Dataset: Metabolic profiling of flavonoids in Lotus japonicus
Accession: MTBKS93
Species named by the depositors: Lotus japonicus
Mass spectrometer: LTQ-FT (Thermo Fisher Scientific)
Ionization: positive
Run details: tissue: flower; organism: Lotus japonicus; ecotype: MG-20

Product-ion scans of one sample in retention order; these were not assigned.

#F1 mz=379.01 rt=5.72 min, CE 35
Dominant [> 60 %]: 209.01
Minor [5–25 %]: 210.07
Trace [≤ 5 %]: 247.95, 309.98

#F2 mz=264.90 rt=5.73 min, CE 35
Dominant [> 60 %]: 133.06
Trace [≤ 5 %]: 122.15

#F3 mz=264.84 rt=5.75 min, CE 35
Dominant [> 60 %]: 133.15
Trace [≤ 5 %]: 122.14, 144.02

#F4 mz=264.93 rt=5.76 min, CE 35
Dominant [> 60 %]: 133.01
Trace [≤ 5 %]: 122.04, 144.05

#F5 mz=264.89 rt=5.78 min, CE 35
Dominant [> 60 %]: 133.01
Minor [5–25 %]: 122.02
Trace [≤ 5 %]: 144.04

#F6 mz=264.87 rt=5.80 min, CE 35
Dominant [> 60 %]: 133.04
Minor [5–25 %]: 122.20
Trace [≤ 5 %]: 144.04

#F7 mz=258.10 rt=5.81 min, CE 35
Dominant [> 60 %]: 104.10
Trace [≤ 5 %]: 105.18

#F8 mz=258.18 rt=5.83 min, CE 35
Dominant [> 60 %]: 104.04
Minor [5–25 %]: 105.10

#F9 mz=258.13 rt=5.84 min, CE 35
Dominant [> 60 %]: 104.03
Trace [≤ 5 %]: 105.10

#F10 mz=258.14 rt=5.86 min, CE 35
Dominant [> 60 %]: 104.10
Minor [5–25 %]: 105.15

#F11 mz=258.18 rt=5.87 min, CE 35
Dominant [> 60 %]: 104.04
Trace [≤ 5 %]: 105.12

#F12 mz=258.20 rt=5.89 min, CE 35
Dominant [> 60 %]: 104.06
Trace [≤ 5 %]: 105.14

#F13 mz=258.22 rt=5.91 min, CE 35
Dominant [> 60 %]: 104.08
Minor [5–25 %]: 105.18

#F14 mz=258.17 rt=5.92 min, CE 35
Dominant [> 60 %]: 104.06
Minor [5–25 %]: 105.13

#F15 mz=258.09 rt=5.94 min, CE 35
Dominant [> 60 %]: 104.08
Minor [5–25 %]: 105.15

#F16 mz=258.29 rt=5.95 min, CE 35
Dominant [> 60 %]: 104.06
Minor [5–25 %]: 105.17

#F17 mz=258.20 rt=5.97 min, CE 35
Dominant [> 60 %]: 104.05
Minor [5–25 %]: 105.16

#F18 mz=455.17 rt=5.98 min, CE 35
Dominant [> 60 %]: 293.03, 356.85
Major [25–60 %]: 322.15, 342.28
Minor [5–25 %]: 308.17, 324.10, 335.12, 360.18, 362.96, 436.08

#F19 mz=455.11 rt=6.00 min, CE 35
Dominant [> 60 %]: 293.08
Major [25–60 %]: 307.67, 357.16, 411.45, 436.12
Minor [5–25 %]: 260.32, 322.11, 341.84, 437.00, 437.69

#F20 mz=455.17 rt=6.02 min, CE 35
Dominant [> 60 %]: 321.86, 354.05, 358.24, 420.06, 435.01, 439.17, 446.17
Major [25–60 %]: 336.27, 394.77, 436.09

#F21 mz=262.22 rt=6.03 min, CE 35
Dominant [> 60 %]: 133.08, 185.07
Major [25–60 %]: 95.05
Minor [5–25 %]: 113.02, 125.00, 154.98, 156.98, 158.11, 167.07, 244.15

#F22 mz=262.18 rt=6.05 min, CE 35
Dominant [> 60 %]: 94.97, 133.09, 185.08
Major [25–60 %]: 158.07
Minor [5–25 %]: 113.04, 124.89, 143.09, 156.98, 167.01, 244.23

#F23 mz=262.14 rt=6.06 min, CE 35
Dominant [> 60 %]: 95.07, 133.07, 185.00
Major [25–60 %]: 113.10, 125.05, 158.21
Minor [5–25 %]: 142.95, 155.00, 157.05, 167.19

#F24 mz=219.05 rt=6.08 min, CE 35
Dominant [> 60 %]: 201.25
Major [25–60 %]: 132.05, 147.20, 158.17, 159.04, 200.61
Minor [5–25 %]: 102.05, 144.95, 172.34, 181.95

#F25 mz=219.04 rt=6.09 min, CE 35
Dominant [> 60 %]: 198.99, 201.14
Major [25–60 %]: 129.98, 200.14
Minor [5–25 %]: 83.61, 90.19, 140.04, 158.00, 174.24, 202.14

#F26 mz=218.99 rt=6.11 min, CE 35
Dominant [> 60 %]: 130.17, 131.94
Major [25–60 %]: 84.01, 101.05, 123.10, 147.12, 174.05, 199.13, 200.99, 203.28

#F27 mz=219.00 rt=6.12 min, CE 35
Dominant [> 60 %]: 130.06, 201.07
Major [25–60 %]: 90.04, 101.14, 109.05, 132.11, 133.10, 177.24, 184.05, 202.32

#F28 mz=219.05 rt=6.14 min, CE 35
Dominant [> 60 %]: 130.15, 201.17
Major [25–60 %]: 133.10, 174.28, 199.38
Minor [5–25 %]: 84.12, 134.22, 177.36, 183.30, 200.28

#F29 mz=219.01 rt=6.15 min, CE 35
Dominant [> 60 %]: 130.06
Major [25–60 %]: 84.14, 174.01, 201.10, 202.20
Minor [5–25 %]: 104.16, 132.13, 198.84, 200.12, 203.07

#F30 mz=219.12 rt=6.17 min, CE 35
Dominant [> 60 %]: 129.97
Major [25–60 %]: 131.05, 201.16
Minor [5–25 %]: 84.11, 108.99, 122.32, 133.28, 156.24, 172.62, 203.45

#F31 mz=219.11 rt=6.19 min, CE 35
Dominant [> 60 %]: 130.03
Major [25–60 %]: 84.08, 136.59, 189.43, 199.08
Minor [5–25 %]: 90.00, 155.88, 174.26, 201.08, 203.22

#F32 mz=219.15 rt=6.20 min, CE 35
Dominant [> 60 %]: 130.07
Major [25–60 %]: 200.31, 201.00, 202.05
Minor [5–25 %]: 146.17, 154.36, 173.96, 176.20, 188.47, 190.10

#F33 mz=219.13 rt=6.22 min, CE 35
Dominant [> 60 %]: 130.04, 201.03
Major [25–60 %]: 109.35, 189.08, 199.91
Minor [5–25 %]: 84.04, 142.84, 184.42, 202.15, 204.41

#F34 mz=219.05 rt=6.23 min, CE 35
Dominant [> 60 %]: 199.20, 200.73
Major [25–60 %]: 126.16, 129.10, 130.03, 146.13, 161.25
Minor [5–25 %]: 111.25, 171.00, 197.86

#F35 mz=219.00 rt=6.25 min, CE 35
Dominant [> 60 %]: 130.24, 199.92, 201.15, 202.17
Major [25–60 %]: 89.16, 109.12, 141.04, 174.22, 182.31, 199.03

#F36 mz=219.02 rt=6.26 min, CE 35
Dominant [> 60 %]: 200.21, 201.05
Major [25–60 %]: 158.95, 175.75, 205.27
Minor [5–25 %]: 73.96, 128.24, 172.29, 199.14, 202.07

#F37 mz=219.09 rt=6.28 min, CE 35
Dominant [> 60 %]: 200.17, 201.22
Minor [5–25 %]: 105.06, 145.19, 190.07, 198.57, 199.23, 202.14, 203.29, 208.78

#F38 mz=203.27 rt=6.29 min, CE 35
Dominant [> 60 %]: 158.11
Major [25–60 %]: 88.13, 116.02
Minor [5–25 %]: 70.05, 113.98, 159.20, 168.08, 186.08
Trace [≤ 5 %]: 60.03, 145.08

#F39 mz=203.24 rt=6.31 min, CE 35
Dominant [> 60 %]: 158.09
Major [25–60 %]: 88.03, 116.04
Minor [5–25 %]: 70.04, 114.05, 159.17, 167.96, 186.14
Trace [≤ 5 %]: 145.08, 185.12

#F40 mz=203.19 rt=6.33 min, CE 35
Dominant [> 60 %]: 158.07
Major [25–60 %]: 87.99, 116.06
Minor [5–25 %]: 114.15, 115.15, 145.10, 159.20, 168.04, 186.14
Trace [≤ 5 %]: 70.00

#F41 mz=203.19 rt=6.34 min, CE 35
Dominant [> 60 %]: 158.09
Major [25–60 %]: 87.97, 116.14
Minor [5–25 %]: 60.02, 69.96, 114.05, 159.21, 168.11, 186.06
Trace [≤ 5 %]: 117.07

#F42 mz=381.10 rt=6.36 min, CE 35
Dominant [> 60 %]: 311.89
Minor [5–25 %]: 133.16, 200.96, 219.12, 290.51, 313.08, 314.08
Trace [≤ 5 %]: 249.01, 289.36, 297.41

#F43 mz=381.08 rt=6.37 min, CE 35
Dominant [> 60 %]: 311.91
Major [25–60 %]: 219.05
Minor [5–25 %]: 133.28, 201.05, 312.93, 314.09
Trace [≤ 5 %]: 249.08, 289.74, 311.14

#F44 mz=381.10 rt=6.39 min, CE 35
Dominant [> 60 %]: 311.98
Major [25–60 %]: 200.96, 219.12
Minor [5–25 %]: 313.08, 314.12
Trace [≤ 5 %]: 133.02, 219.97, 261.31, 356.73

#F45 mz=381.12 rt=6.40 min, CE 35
Dominant [> 60 %]: 312.09
Major [25–60 %]: 201.12, 219.10, 313.12
Minor [5–25 %]: 133.06, 219.89, 311.47, 314.18
Trace [≤ 5 %]: 144.78, 248.97

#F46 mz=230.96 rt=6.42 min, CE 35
Dominant [> 60 %]: 116.08

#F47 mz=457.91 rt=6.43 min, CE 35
Dominant [> 60 %]: 133.18, 134.20, 296.01

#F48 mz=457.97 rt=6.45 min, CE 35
Dominant [> 60 %]: 133.10, 277.92, 295.29
Major [25–60 %]: 134.00
Minor [5–25 %]: 325.04

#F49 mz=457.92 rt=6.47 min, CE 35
Dominant [> 60 %]: 133.14
Minor [5–25 %]: 134.12, 259.09, 277.98, 324.74
Trace [≤ 5 %]: 295.93, 396.83

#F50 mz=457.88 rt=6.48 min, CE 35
Dominant [> 60 %]: 133.00
Minor [5–25 %]: 134.13, 294.84, 295.89, 439.97
Trace [≤ 5 %]: 278.00

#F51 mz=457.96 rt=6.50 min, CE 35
Dominant [> 60 %]: 133.16
Major [25–60 %]: 295.88
Minor [5–25 %]: 134.14, 277.63, 325.59
Trace [≤ 5 %]: 294.76, 310.08, 324.81

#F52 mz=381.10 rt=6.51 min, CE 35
Dominant [> 60 %]: 311.86
Minor [5–25 %]: 200.97, 219.08, 313.10, 313.98
Trace [≤ 5 %]: 249.06

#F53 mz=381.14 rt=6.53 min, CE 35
Dominant [> 60 %]: 312.01
Major [25–60 %]: 201.07, 219.05
Minor [5–25 %]: 312.96, 314.12
Trace [≤ 5 %]: 133.12, 220.02, 249.25

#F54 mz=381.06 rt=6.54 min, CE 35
Dominant [> 60 %]: 311.94
Major [25–60 %]: 201.09
Minor [5–25 %]: 133.15, 218.97, 311.22, 313.10, 314.13
Trace [≤ 5 %]: 202.08, 249.22

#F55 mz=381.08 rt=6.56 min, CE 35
Dominant [> 60 %]: 312.01
Major [25–60 %]: 201.04
Minor [5–25 %]: 219.00, 313.07, 314.13
Trace [≤ 5 %]: 204.26

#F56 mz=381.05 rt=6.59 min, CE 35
Dominant [> 60 %]: 311.95
Minor [5–25 %]: 201.03, 203.89, 219.10, 249.04, 313.06, 314.01
Trace [≤ 5 %]: 132.99, 202.12, 318.06

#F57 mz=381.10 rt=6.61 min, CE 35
Dominant [> 60 %]: 311.95
Major [25–60 %]: 218.97
Minor [5–25 %]: 201.10, 312.97, 313.97
Trace [≤ 5 %]: 133.13

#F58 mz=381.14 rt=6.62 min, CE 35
Dominant [> 60 %]: 311.95
Minor [5–25 %]: 201.01, 219.05, 313.03, 314.01
Trace [≤ 5 %]: 132.96, 202.16, 290.35

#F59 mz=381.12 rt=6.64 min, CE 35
Dominant [> 60 %]: 311.98
Minor [5–25 %]: 201.06, 219.13, 313.05, 314.02
Trace [≤ 5 %]: 133.09, 249.18, 283.19, 290.29, 311.07

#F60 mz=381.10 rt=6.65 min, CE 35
Dominant [> 60 %]: 311.99
Minor [5–25 %]: 200.99, 219.13, 313.09, 313.99
Trace [≤ 5 %]: 133.09, 218.52

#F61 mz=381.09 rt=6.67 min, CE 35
Dominant [> 60 %]: 311.96
Minor [5–25 %]: 133.10, 201.04, 219.11, 313.02, 314.05
Trace [≤ 5 %]: 218.47, 290.47

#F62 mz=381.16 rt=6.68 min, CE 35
Dominant [> 60 %]: 311.92
Minor [5–25 %]: 133.15, 201.03, 219.06, 312.94, 314.01
Trace [≤ 5 %]: 218.10, 272.25

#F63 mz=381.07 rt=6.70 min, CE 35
Dominant [> 60 %]: 312.04
Minor [5–25 %]: 200.94, 218.96, 313.00
Trace [≤ 5 %]: 133.10, 290.30, 311.04, 314.03, 372.56

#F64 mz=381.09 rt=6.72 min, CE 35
Dominant [> 60 %]: 311.93
Minor [5–25 %]: 200.98, 219.10, 290.24, 313.00, 314.04
Trace [≤ 5 %]: 133.08

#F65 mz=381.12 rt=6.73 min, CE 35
Dominant [> 60 %]: 312.03
Minor [5–25 %]: 201.00, 219.07, 290.29, 313.05, 313.99
Trace [≤ 5 %]: 133.15, 208.47, 248.97, 281.13

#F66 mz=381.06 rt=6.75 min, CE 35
Dominant [> 60 %]: 311.97
Minor [5–25 %]: 201.10, 219.08, 290.12, 312.99, 313.97
Trace [≤ 5 %]: 133.01, 218.31, 220.23, 283.24

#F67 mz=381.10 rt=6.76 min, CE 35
Dominant [> 60 %]: 311.94
Minor [5–25 %]: 201.05, 218.45, 219.09, 290.11, 313.00, 314.09
Trace [≤ 5 %]: 133.07, 148.15, 283.05

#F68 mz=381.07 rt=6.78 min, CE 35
Dominant [> 60 %]: 311.94
Minor [5–25 %]: 200.95, 219.05, 290.11, 312.89, 313.98
Trace [≤ 5 %]: 132.97

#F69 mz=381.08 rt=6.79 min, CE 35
Dominant [> 60 %]: 311.99
Minor [5–25 %]: 133.07, 201.07, 219.03, 290.14, 312.98, 314.04
Trace [≤ 5 %]: 249.13

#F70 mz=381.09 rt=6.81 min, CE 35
Dominant [> 60 %]: 311.93
Minor [5–25 %]: 133.18, 201.04, 218.99, 290.18, 312.99, 314.03, 363.16
Trace [≤ 5 %]: 249.23, 292.24

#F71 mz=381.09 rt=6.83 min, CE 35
Dominant [> 60 %]: 311.96
Minor [5–25 %]: 201.12, 313.04, 313.99
Trace [≤ 5 %]: 133.06, 219.14, 283.17, 290.02

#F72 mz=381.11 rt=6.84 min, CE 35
Dominant [> 60 %]: 311.93
Minor [5–25 %]: 200.97, 219.08, 289.87, 313.09, 314.09
Trace [≤ 5 %]: 133.06

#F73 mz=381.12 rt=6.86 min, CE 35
Dominant [> 60 %]: 311.98
Minor [5–25 %]: 201.01, 218.95, 289.89, 312.95, 314.07
Trace [≤ 5 %]: 133.03, 249.09

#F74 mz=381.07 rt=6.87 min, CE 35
Dominant [> 60 %]: 311.93
Minor [5–25 %]: 200.93, 219.08, 313.03, 314.02
Trace [≤ 5 %]: 133.14, 290.16, 310.90

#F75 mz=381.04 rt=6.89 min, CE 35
Dominant [> 60 %]: 311.97
Minor [5–25 %]: 133.05, 200.96, 219.09, 313.01, 313.99
Trace [≤ 5 %]: 290.29

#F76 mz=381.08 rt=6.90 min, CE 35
Dominant [> 60 %]: 311.92
Minor [5–25 %]: 200.97, 219.03, 312.95, 313.97
Trace [≤ 5 %]: 133.13

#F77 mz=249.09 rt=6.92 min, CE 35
Dominant [> 60 %]: 173.02
Major [25–60 %]: 114.94
Minor [5–25 %]: 100.99, 117.13, 230.37, 231.10
Trace [≤ 5 %]: 116.02, 133.06, 174.33, 175.09

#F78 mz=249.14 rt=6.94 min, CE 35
Dominant [> 60 %]: 172.97
Major [25–60 %]: 115.00
Minor [5–25 %]: 117.10, 173.93, 231.02
Trace [≤ 5 %]: 101.09, 116.10, 148.18, 175.06, 230.24

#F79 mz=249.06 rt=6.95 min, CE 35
Dominant [> 60 %]: 173.02
Major [25–60 %]: 115.01
Minor [5–25 %]: 101.08, 117.07, 174.00, 175.10, 231.14
Trace [≤ 5 %]: 116.21, 230.29, 232.03

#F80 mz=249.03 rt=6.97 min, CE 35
Dominant [> 60 %]: 172.95
Major [25–60 %]: 114.93
Minor [5–25 %]: 101.03, 117.12, 175.03, 230.21, 231.09
Trace [≤ 5 %]: 116.11, 132.97, 174.01

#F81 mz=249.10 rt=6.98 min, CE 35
Dominant [> 60 %]: 172.97
Major [25–60 %]: 115.02
Minor [5–25 %]: 101.10, 117.09, 174.41, 175.22, 231.20
Trace [≤ 5 %]: 116.09, 230.42, 232.17

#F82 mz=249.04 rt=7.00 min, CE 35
Dominant [> 60 %]: 173.08
Major [25–60 %]: 114.96
Minor [5–25 %]: 100.97, 117.11, 174.17, 175.13, 186.15, 231.09
Trace [≤ 5 %]: 133.10, 232.30

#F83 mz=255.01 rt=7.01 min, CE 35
Dominant [> 60 %]: 123.02
Minor [5–25 %]: 124.09

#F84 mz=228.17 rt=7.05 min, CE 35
Dominant [> 60 %]: 169.11
Minor [5–25 %]: 170.10

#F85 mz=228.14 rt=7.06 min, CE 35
Dominant [> 60 %]: 169.09
Minor [5–25 %]: 170.18

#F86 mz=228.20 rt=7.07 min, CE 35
Dominant [> 60 %]: 169.12
Minor [5–25 %]: 170.19

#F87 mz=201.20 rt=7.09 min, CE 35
Dominant [> 60 %]: 157.08
Minor [5–25 %]: 116.03, 158.11
Trace [≤ 5 %]: 183.24

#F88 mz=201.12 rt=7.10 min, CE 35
Dominant [> 60 %]: 157.10
Minor [5–25 %]: 116.07, 158.21
Trace [≤ 5 %]: 183.16

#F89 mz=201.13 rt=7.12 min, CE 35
Dominant [> 60 %]: 157.11
Minor [5–25 %]: 116.05, 158.16
Trace [≤ 5 %]: 183.08

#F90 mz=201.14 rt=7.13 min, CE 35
Dominant [> 60 %]: 157.04
Minor [5–25 %]: 116.02, 158.00
Trace [≤ 5 %]: 183.15

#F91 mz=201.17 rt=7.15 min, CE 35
Dominant [> 60 %]: 157.07
Minor [5–25 %]: 116.14, 158.08
Trace [≤ 5 %]: 183.19

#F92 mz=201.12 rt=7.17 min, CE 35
Dominant [> 60 %]: 157.10
Minor [5–25 %]: 116.00, 158.16
Trace [≤ 5 %]: 183.16

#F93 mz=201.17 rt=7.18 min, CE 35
Dominant [> 60 %]: 157.04
Minor [5–25 %]: 116.03, 158.04
Trace [≤ 5 %]: 183.19

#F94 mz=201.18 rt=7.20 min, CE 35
Dominant [> 60 %]: 157.06
Minor [5–25 %]: 116.04, 158.12
Trace [≤ 5 %]: 183.12

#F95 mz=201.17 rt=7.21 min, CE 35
Dominant [> 60 %]: 157.04
Minor [5–25 %]: 116.12, 158.13
Trace [≤ 5 %]: 183.10

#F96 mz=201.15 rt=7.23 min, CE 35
Dominant [> 60 %]: 157.07
Minor [5–25 %]: 116.07, 158.10
Trace [≤ 5 %]: 183.20

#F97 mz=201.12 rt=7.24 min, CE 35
Dominant [> 60 %]: 157.08
Minor [5–25 %]: 116.15, 158.12, 183.08

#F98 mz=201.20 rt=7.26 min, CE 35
Dominant [> 60 %]: 157.05
Minor [5–25 %]: 116.15, 158.04, 183.13
Trace [≤ 5 %]: 129.03, 182.15

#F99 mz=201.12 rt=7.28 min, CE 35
Dominant [> 60 %]: 157.07
Minor [5–25 %]: 116.02, 158.21, 183.05
Trace [≤ 5 %]: 129.10, 182.06

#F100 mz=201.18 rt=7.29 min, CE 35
Dominant [> 60 %]: 157.08
Minor [5–25 %]: 116.04, 158.11, 183.08
Trace [≤ 5 %]: 128.94, 143.14, 182.10

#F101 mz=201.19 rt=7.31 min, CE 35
Dominant [> 60 %]: 157.07
Minor [5–25 %]: 116.09, 158.08, 183.17
Trace [≤ 5 %]: 128.95, 143.22, 184.21

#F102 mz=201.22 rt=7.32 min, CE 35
Dominant [> 60 %]: 157.08
Minor [5–25 %]: 115.98, 158.20, 183.08
Trace [≤ 5 %]: 129.09, 143.17, 182.02

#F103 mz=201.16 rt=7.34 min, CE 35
Dominant [> 60 %]: 157.06
Minor [5–25 %]: 115.99, 129.08, 143.12, 158.13, 183.14
Trace [≤ 5 %]: 111.18, 155.13, 182.05, 184.12

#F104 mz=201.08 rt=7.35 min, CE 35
Dominant [> 60 %]: 157.02
Minor [5–25 %]: 116.07, 128.91, 143.16, 158.03, 183.17
Trace [≤ 5 %]: 111.09, 155.09, 182.11, 184.05

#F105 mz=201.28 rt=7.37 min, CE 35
Dominant [> 60 %]: 157.12
Minor [5–25 %]: 116.17, 128.93, 143.11, 158.12, 183.08
Trace [≤ 5 %]: 111.01, 155.20, 182.10, 184.11

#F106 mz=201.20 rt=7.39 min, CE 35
Dominant [> 60 %]: 157.10
Minor [5–25 %]: 116.12, 129.01, 143.19, 158.07, 183.08
Trace [≤ 5 %]: 111.11, 155.09, 182.08

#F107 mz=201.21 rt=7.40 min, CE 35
Dominant [> 60 %]: 157.00
Minor [5–25 %]: 128.96, 143.19, 158.14, 182.18, 183.10
Trace [≤ 5 %]: 111.13, 116.01, 155.19, 184.15

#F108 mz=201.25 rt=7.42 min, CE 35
Dominant [> 60 %]: 157.09
Minor [5–25 %]: 116.04, 129.04, 143.07, 158.19, 182.12, 183.11
Trace [≤ 5 %]: 111.05, 155.21, 184.11

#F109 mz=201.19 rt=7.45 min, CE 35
Dominant [> 60 %]: 157.06
Minor [5–25 %]: 116.13, 128.97, 143.09, 155.05, 158.18, 182.04, 183.10
Trace [≤ 5 %]: 111.17, 184.03

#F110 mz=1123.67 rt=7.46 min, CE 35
Dominant [> 60 %]: 1065.62, 1066.66
Minor [5–25 %]: 994.55, 1067.71, 1105.62, 1106.67, 1107.82
Trace [≤ 5 %]: 995.59, 1037.60, 1095.69

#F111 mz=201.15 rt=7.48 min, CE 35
Dominant [> 60 %]: 157.04
Minor [5–25 %]: 111.17, 116.02, 129.03, 143.06, 155.08, 158.18, 182.11, 183.05
Trace [≤ 5 %]: 184.16

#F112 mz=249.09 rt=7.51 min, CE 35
Dominant [> 60 %]: 172.99
Major [25–60 %]: 114.98
Minor [5–25 %]: 117.10, 174.22, 231.00
Trace [≤ 5 %]: 101.05, 116.15, 154.12, 175.14, 183.04

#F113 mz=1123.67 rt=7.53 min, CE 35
Dominant [> 60 %]: 1065.58, 1066.63
Major [25–60 %]: 1105.62
Minor [5–25 %]: 994.54, 995.49, 1067.71, 1106.67, 1107.68
Trace [≤ 5 %]: 1037.72, 1095.72

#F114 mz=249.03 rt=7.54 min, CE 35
Dominant [> 60 %]: 173.01
Major [25–60 %]: 115.05
Minor [5–25 %]: 101.08, 117.07, 154.10, 174.37, 175.18, 231.11
Trace [≤ 5 %]: 133.10

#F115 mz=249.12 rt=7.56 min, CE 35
Dominant [> 60 %]: 173.02
Major [25–60 %]: 114.95
Minor [5–25 %]: 100.98, 117.00, 175.05
Trace [≤ 5 %]: 154.06, 174.21, 231.14

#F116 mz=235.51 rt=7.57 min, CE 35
Dominant [> 60 %]: 86.02
Minor [5–25 %]: 87.07
Trace [≤ 5 %]: 217.18, 218.10

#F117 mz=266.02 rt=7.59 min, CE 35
Dominant [> 60 %]: 249.03
Trace [≤ 5 %]: 133.07, 168.98, 200.07

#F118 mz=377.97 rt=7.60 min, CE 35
Dominant [> 60 %]: 310.01
Minor [5–25 %]: 281.18, 307.98, 309.21, 311.13
Trace [≤ 5 %]: 286.98, 288.07
